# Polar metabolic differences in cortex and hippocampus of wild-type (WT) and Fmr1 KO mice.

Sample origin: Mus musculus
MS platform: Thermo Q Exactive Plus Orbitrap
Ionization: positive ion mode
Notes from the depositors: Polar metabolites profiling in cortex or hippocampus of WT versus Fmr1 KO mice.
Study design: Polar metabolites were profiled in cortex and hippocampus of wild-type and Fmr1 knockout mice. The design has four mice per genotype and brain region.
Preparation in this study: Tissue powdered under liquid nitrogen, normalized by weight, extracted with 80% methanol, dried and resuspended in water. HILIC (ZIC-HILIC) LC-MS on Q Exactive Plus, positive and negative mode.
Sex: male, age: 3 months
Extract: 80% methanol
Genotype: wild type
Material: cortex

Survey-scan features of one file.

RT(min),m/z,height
2.76,105.954,3.3e5
2.76,127.039,1.6e5
2.76,444.404,1.1e5
2.76,373.322,8.3e4
2.76,72.045,7.0e4
2.76,150.077,5.9e4
2.76,180.138,5.6e4
2.76,182.165,3.3e4
2.79,119.086,4.4e5
2.79,130.086,3.6e5
2.79,278.038,2.0e5
2.79,930.982,8.5e4
2.79,165.102,6.9e4
2.79,114.055,6.4e4
2.79,118.069,5.4e4
2.79,102.055,5.0e4
2.79,324.217,4.3e4
2.81,198.128,1.8e5
2.81,411.094,1.8e5
2.81,437.165,1.1e5
2.81,428.275,1.1e5
2.81,423.130,1.1e5
2.81,79.042,1.0e5
2.81,98.060,8.1e4
2.81,86.006,7.5e4
2.81,140.011,7.0e4
2.81,149.060,5.5e4
2.81,186.222,4.9e4
2.84,184.181,5.6e4
2.84,172.146,5.3e4
2.84,251.070,4.6e4
2.86,264.268,4.1e5
2.86,134.081,1.7e5
2.86,340.393,9.2e4
2.86,262.253,6.5e4
2.86,178.119,4.8e4
2.88,168.069,4.3e5
2.88,90.092,3.7e5
2.88,183.186,3.1e5
2.88,243.185,2.5e5
2.88,79.022,1.5e5
2.88,232.169,1.4e5
2.88,393.297,1.4e5
2.88,153.139,1.3e5
2.88,169.133,1.3e5
2.88,409.271,1.3e5
2.88,98.097,1.2e5
2.88,200.143,1.2e5
2.88,137.107,1.2e5
2.88,115.070,1.1e5
2.88,152.071,1.1e5
2.88,127.087,9.8e4
2.88,140.071,7.1e4
2.91,111.056,1.6e5
2.91,158.083,1.0e5
2.91,277.199,1.0e5
2.91,83.086,8.1e4
2.93,171.100,8.6e4
2.93,99.056,5.6e4
2.96,92.037,4.8e5
2.96,219.174,8.3e4
2.96,147.065,8.2e4
2.98,127.050,6.1e5
2.98,123.035,1.5e5
2.98,123.028,1.4e5
2.98,123.084,1.3e5
2.98,123.093,1.1e5
2.98,90.055,9.9e4
3.03,96.045,6.8e5
3.03,123.046,6.1e5
3.03,123.039,5.5e5
3.03,123.099,4.2e5
3.03,123.012,3.2e5
3.05,159.100,7.0e5
3.05,73.077,6.8e5
3.05,172.112,4.8e5
3.05,114.128,3.8e5
3.05,156.158,3.4e5
3.05,78.034,2.9e5
3.05,79.042,2.5e5
3.05,284.331,2.4e5
3.05,87.092,2.2e5
3.05,85.076,2.0e5
3.05,216.157,1.9e5
3.05,89.071,1.4e5
3.05,141.139,1.2e5
3.05,72.045,1.1e5
3.05,220.133,7.1e4
3.08,119.060,6.1e5
3.08,247.173,4.1e5
3.08,105.045,2.0e5
3.08,164.082,1.2e5
3.08,148.097,9.9e4
3.08,206.067,7.1e4
3.10,108.045,1.0e5
3.12,167.093,5.3e5
3.12,123.066,4.3e5
3.12,105.954,3.3e5
3.12,89.079,2.4e5
3.12,278.038,1.9e5
3.12,326.207,1.4e5
3.12,120.066,1.3e5
3.12,113.071,1.0e5
3.12,74.098,9.1e4
3.12,188.092,8.0e4
3.12,285.098,7.5e4
3.12,112.076,5.8e4
3.15,123.065,5.9e5
3.15,202.180,3.8e5
3.15,154.050,2.5e5
3.15,941.972,8.8e4
3.15,106.029,6.8e4
3.15,157.097,6.5e4
3.15,180.102,6.5e4
3.17,131.118,9.6e4
3.20,170.092,4.0e5
3.20,125.071,1.9e5
3.20,147.065,7.9e4
3.20,247.107,7.6e4
3.20,101.071,4.8e4
3.22,73.077,3.6e5
3.22,304.211,8.1e4
3.22,83.050,7.5e4
3.24,103.956,5.7e5
3.24,161.092,4.2e5
3.24,226.912,2.3e5
3.24,178.035,8.1e4
3.24,105.070,6.3e4
3.24,302.196,5.3e4
3.27,234.133,2.9e5
3.27,224.914,2.8e5
3.27,193.108,2.3e5
3.27,120.066,2.0e5
3.27,110.072,1.6e5
3.27,143.081,6.2e4
3.27,109.101,5.8e4
3.29,144.065,5.0e5
3.29,203.139,2.6e5
3.29,529.298,1.5e5
3.29,140.082,1.0e5
3.29,199.108,9.9e4
3.29,411.169,8.3e4
3.29,209.107,6.1e4
3.29,163.075,5.5e4
3.29,81.070,5.1e4
3.29,217.107,4.5e4
3.29,267.134,4.3e4
3.29,242.175,3.7e4
3.32,205.064,5.7e5
3.32,86.061,4.7e5
3.32,98.060,9.6e4
3.32,316.284,8.0e4
3.32,108.081,6.3e4
3.32,551.279,5.7e4
3.32,180.138,5.6e4
3.32,233.059,4.7e4
3.32,82.066,4.6e4
3.32,273.090,4.3e4
3.32,169.086,3.0e4
3.34,158.154,6.5e5
3.34,192.138,1.3e5
3.34,172.169,1.2e5
3.34,154.086,9.9e4
3.34,528.513,9.8e4
3.34,558.560,8.9e4
3.34,105.074,7.7e4
3.34,152.107,6.6e4
3.34,114.055,6.4e4
3.34,265.272,6.0e4
3.34,187.107,6.0e4
3.34,235.080,5.2e4
3.34,229.235,5.2e4
3.34,85.011,5.2e4
3.34,237.196,5.0e4
3.34,433.151,4.9e4
3.34,550.628,4.5e4
3.34,116.053,4.4e4
3.34,298.274,4.3e4
3.34,146.027,4.2e4
3.34,92.058,3.8e4
3.34,176.093,3.5e4
3.34,249.185,3.4e4
3.36,216.157,2.3e5
3.36,229.170,1.2e5
3.36,102.055,1.2e5
3.36,437.164,1.1e5
3.36,115.050,1.0e5
3.36,530.301,5.5e4
3.36,261.121,5.1e4
3.36,470.420,4.8e4
3.36,210.112,4.2e4
3.36,149.096,3.4e4
3.39,119.086,4.8e5
3.39,148.043,2.9e5
3.39,435.167,1.8e5
3.39,99.044,6.3e4
3.39,285.334,5.0e4
3.39,153.091,4.5e4
3.39,71.050,4.3e4
3.39,763.601,3.7e4
